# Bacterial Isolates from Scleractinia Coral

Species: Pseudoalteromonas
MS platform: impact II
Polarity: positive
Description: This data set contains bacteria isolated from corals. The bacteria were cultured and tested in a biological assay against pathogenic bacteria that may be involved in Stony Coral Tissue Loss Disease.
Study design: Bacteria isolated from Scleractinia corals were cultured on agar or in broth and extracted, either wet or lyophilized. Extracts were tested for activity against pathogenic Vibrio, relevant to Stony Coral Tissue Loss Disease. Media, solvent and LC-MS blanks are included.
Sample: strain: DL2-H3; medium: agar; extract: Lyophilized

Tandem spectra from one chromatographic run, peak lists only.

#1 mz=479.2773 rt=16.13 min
(86.0967, 35)
(116.0707, 42)
(322.3088, 5)
(350.3062, 9)
(479.2762, 100)

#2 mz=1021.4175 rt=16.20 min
(155.0702, 18)
(241.1062, 4)
(1019.4373, 20)
(1021.4175, 100)

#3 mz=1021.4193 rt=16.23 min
(155.0702, 100)
(241.1073, 18)
(1018.9340, 84)

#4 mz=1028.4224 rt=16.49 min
(155.0699, 91)
(173.0818, 15)
(1026.4457, 100)

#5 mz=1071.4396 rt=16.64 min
(155.0700, 81)
(241.1070, 19)
(1069.4662, 100)

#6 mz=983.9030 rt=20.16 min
(86.0965, 10)
(136.0754, 5)
(182.0807, 6)
(284.1967, 5)
(297.1089, 12)
(425.1655, 10)
(594.3558, 5)
(629.8777, 9)
(686.4163, 5)
(756.3178, 12)
(771.9727, 6)
(828.0129, 4)
(885.0566, 4)
(920.0729, 3)
(983.8962, 100)

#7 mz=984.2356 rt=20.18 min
(86.0964, 84)
(136.0759, 43)
(182.0818, 51)
(297.1068, 80)
(425.1663, 67)
(460.2201, 42)
(686.4177, 42)
(756.3172, 100)
(771.9730, 43)
(828.5131, 27)
(869.4021, 34)
(921.0763, 28)
